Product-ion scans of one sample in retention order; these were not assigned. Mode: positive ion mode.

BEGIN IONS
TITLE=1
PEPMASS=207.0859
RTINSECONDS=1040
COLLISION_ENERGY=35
88.9707 7
118.9204 10
126.9553 20
128.9674 5
133.0023 17
144.9580 14
146.9533 5
151.0211 35
160.9411 11
163.0483 3
170.9072 48
179.0342 4
188.9348 100
END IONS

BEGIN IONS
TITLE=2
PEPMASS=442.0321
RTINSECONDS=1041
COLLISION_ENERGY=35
211.2586 16
215.0330 13
229.9193 22
251.1393 14
269.0192 25
290.2752 33
306.9464 100
308.0939 60
356.6770 16
365.2917 17
367.7182 17
380.2924 22
385.9702 17
400.3018 14
404.9795 19
406.1381 19
413.3711 24
423.9491 73
END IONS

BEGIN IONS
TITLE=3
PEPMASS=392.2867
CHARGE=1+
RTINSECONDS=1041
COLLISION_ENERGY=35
149.0150 100
150.0246 54
166.9827 51
168.1734 5
260.1522 13
261.0953 10
279.0837 16
279.9995 10
283.9195 3
287.6872 5
294.2058 5
296.1613 4
297.0717 5
311.7617 4
331.9291 4
348.1016 4
362.0663 5
374.2809 14
END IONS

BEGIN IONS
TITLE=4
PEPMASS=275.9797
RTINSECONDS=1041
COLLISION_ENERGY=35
113.0153 8
137.0957 8
147.0675 9
159.0494 37
177.1856 11
185.1624 17
190.1233 9
217.0523 8
218.2059 13
221.1515 10
229.0774 20
230.0828 26
230.9580 16
234.8938 9
239.8039 20
244.0159 7
257.2412 100
258.1995 27
END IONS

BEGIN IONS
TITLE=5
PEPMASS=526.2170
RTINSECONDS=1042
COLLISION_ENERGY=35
308.0136 9
333.1221 9
350.0317 100
364.0364 15
365.2833 38
378.3134 22
386.1409 14
389.0331 33
392.1368 15
409.0995 9
428.1061 57
477.7170 54
481.1929 16
508.0681 38
509.3118 17
END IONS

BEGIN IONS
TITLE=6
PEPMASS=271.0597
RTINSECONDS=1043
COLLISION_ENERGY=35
119.1239 4
121.0517 3
145.0517 4
147.1161 4
153.0428 25
163.0603 5
175.0486 4
176.9660 5
183.0267 4
189.2111 5
203.0423 100
211.0288 4
225.0085 14
229.0582 15
230.0046 15
235.1608 3
252.1709 4
253.1963 48
END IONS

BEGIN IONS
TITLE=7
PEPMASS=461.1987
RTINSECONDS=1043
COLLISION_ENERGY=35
191.0077 14
192.9873 100
194.9883 6
207.1052 76
209.0160 17
224.9655 9
268.8795 9
299.1845 17
344.9633 3
369.9359 5
414.7804 5
442.8458 5
END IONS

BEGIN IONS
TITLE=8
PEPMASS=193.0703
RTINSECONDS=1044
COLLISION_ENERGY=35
128.9617 8
146.9347 100
156.8491 44
163.0873 4
164.8666 12
174.8934 38
END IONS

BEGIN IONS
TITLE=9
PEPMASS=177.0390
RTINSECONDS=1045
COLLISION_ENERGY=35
94.9794 6
128.9625 8
140.9463 100
148.9146 4
158.9233 11
END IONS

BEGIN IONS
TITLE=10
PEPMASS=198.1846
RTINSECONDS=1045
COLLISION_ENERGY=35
66.9758 22
68.9289 35
71.9783 15
78.9468 21
81.0085 52
82.9655 77
92.9577 40
95.0331 38
97.0077 87
99.9560 31
106.9873 47
111.0780 23
113.9464 27
120.9869 51
125.1144 16
128.0900 21
163.0962 25
179.9956 100
END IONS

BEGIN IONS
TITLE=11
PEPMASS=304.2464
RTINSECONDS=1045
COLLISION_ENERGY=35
113.0209 7
143.1635 5
186.2261 6
199.0670 9
203.1699 5
207.9493 8
216.1064 18
222.8144 21
241.0582 8
241.9213 9
256.2958 6
257.9800 25
259.1306 18
262.9687 22
276.0605 9
286.1779 100
286.9052 89
288.2820 4
END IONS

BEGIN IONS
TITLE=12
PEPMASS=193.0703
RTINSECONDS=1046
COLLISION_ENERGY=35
128.9887 8
146.8991 100
156.9144 43
163.0376 5
164.8989 11
174.9775 32
END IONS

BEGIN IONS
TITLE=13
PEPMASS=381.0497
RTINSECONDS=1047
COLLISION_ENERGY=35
130.9644 4
201.0733 37
218.9815 34
246.9188 15
272.8503 3
274.9547 10
291.0452 32
300.8196 4
319.0986 45
335.0010 8
336.2217 4
337.0388 6
342.8566 4
345.0169 19
363.0105 100
365.1591 3
END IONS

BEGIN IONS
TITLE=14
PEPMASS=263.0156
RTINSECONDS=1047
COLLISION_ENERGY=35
115.9673 4
123.9088 4
140.8795 4
149.0409 17
168.8563 4
173.0760 6
177.1076 10
182.0740 5
188.8804 4
191.1417 3
203.1852 10
206.0977 7
207.1949 5
217.0146 100
219.1092 8
227.1313 6
245.1659 83
254.0258 4
END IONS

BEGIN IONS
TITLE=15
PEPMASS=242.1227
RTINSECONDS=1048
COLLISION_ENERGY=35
128.0201 3
177.0489 8
183.1321 25
189.0036 7
196.0891 18
197.0750 8
198.9830 6
201.1190 9
214.1105 3
223.9336 100
224.9105 65
END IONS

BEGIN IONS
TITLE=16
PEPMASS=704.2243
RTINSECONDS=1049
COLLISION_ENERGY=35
219.0283 56
231.0820 5
286.9475 7
329.0422 4
347.2021 43
364.8315 100
375.0635 10
379.3519 9
415.1843 17
420.2531 4
450.0568 4
450.9550 10
457.2560 5
510.9626 13
521.0685 25
538.9194 7
650.5873 15
668.4328 16
END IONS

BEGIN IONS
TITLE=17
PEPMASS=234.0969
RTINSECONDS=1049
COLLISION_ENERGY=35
104.9638 15
109.0562 4
122.0025 29
156.0871 4
157.0230 6
171.9485 6
188.0533 19
189.9148 46
190.9417 3
192.8865 32
198.0827 4
199.0300 4
203.9910 8
206.1024 12
211.0462 4
212.9603 10
215.9935 100
217.0987 17
END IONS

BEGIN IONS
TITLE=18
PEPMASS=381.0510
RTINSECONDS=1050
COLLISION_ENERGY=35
131.1607 8
200.9774 36
218.9900 39
247.0533 4
274.9958 6
276.8830 4
291.0190 29
301.0383 3
306.8065 10
314.2161 3
319.0766 83
320.9756 4
335.1465 8
337.0552 11
344.9073 18
363.0349 100
364.9094 5
END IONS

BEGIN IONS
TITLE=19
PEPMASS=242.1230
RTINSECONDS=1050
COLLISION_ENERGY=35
84.9083 7
145.0892 4
177.0946 23
182.1654 6
183.1041 47
185.9896 3
188.9785 6
196.0060 20
197.2313 22
198.2210 7
201.0662 5
207.0723 9
212.1534 4
214.0945 10
220.9107 4
224.0386 100
225.0327 77
END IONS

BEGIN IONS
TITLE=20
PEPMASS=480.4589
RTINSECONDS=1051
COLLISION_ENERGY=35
191.0757 18
206.0207 15
289.1584 26
305.3336 73
317.0419 33
318.8655 20
345.9693 23
346.8855 24
349.8579 29
389.0797 23
391.6646 18
392.9965 31
399.1237 37
420.9120 64
434.9124 19
444.5127 35
461.7228 100
463.4147 24
END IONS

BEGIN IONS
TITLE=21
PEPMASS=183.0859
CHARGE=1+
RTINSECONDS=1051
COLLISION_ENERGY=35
84.0134 6
85.9722 4
130.0334 7
130.8416 3
138.0193 7
142.1114 13
142.8985 27
147.9683 34
155.9996 12
160.9026 12
165.9982 100
END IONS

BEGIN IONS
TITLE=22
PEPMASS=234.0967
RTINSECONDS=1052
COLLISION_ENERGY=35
105.0219 23
122.0602 49
144.8884 8
147.9287 9
168.1342 9
172.1095 8
175.0252 10
187.9776 38
190.0674 55
191.8638 12
192.9710 59
203.9993 9
206.0609 29
215.1331 12
216.0310 100
217.0011 35
219.0123 14
225.2140 8
END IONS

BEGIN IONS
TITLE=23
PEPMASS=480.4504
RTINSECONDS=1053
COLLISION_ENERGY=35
205.8779 19
233.0506 12
244.2190 25
261.1815 17
304.8794 9
317.7424 9
318.3792 14
319.0792 8
320.0738 13
331.7479 25
345.2008 17
347.3252 14
350.9794 18
363.6939 22
364.3667 20
382.0663 32
435.8866 8
462.9633 100
END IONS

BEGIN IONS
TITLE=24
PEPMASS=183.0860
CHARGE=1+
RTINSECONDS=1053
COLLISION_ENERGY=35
105.9060 5
112.1395 4
130.0116 11
137.9708 8
139.8745 13
141.9367 11
142.9350 20
147.9350 33
165.9500 100
174.8326 19
END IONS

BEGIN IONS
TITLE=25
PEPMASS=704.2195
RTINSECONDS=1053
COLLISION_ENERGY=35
209.0711 5
218.8914 23
284.8921 6
287.0167 21
305.2187 5
316.9009 9
318.7720 5
328.8359 9
364.9594 100
415.0719 10
450.2615 8
520.6977 22
614.4427 14
632.5120 5
633.4301 6
649.2796 17
650.6247 13
668.7435 16
END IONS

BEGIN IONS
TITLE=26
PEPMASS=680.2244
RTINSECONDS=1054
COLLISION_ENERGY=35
232.0981 26
268.0960 21
298.8831 26
303.9952 39
307.2452 35
364.7178 67
365.3594 56
454.2061 76
467.9086 56
470.3999 53
487.0780 44
497.8832 33
504.1249 37
549.0507 63
563.1512 25
633.6689 28
662.2193 100
663.0796 74
END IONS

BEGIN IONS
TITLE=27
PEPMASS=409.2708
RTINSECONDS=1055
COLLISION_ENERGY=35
130.8687 8
244.9733 5
247.1261 7
275.0366 5
281.1807 6
293.0418 8
305.7880 4
311.1130 7
319.1281 8
340.1445 5
347.0667 16
349.1479 26
361.2683 5
363.0576 43
364.9976 21
373.2801 11
379.2330 12
391.0253 100
END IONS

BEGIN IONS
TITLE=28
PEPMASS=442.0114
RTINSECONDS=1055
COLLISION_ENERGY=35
237.2783 33
246.8263 33
262.2717 29
282.9319 45
300.8249 27
307.0837 60
308.0349 96
349.0629 93
351.9578 57
369.8982 62
374.8972 48
380.1617 32
396.0007 70
397.3665 28
405.7274 100
414.2476 46
423.3285 40
424.1767 83
END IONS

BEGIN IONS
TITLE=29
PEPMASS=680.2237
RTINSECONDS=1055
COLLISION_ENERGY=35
212.8852 37
229.1292 18
254.8590 22
281.0577 65
299.1646 76
322.8595 24
341.1451 16
416.0084 41
417.7796 25
455.0502 37
470.4101 38
472.6562 63
473.7192 29
545.9762 35
621.3412 24
645.4818 79
661.8156 37
662.5156 100
END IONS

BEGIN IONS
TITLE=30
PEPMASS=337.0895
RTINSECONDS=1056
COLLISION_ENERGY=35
131.0735 67
190.8158 9
205.0099 14
207.0053 28
217.0129 10
221.0519 11
271.7857 16
276.9431 29
277.7612 10
281.2957 11
290.9128 17
292.8620 17
295.3248 23
295.9928 12
301.0777 9
306.0549 9
318.3500 11
319.1700 100
END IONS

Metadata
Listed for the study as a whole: Petroselinum crispum, blank sample
Acquired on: LTQ-FT (Thermo Fisher Scientific)
Run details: tissue: shoot; treatment: greenhouse grown, 15N labeled; cultivar: Paramount
Data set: LC-MS analysis of parsley
Repository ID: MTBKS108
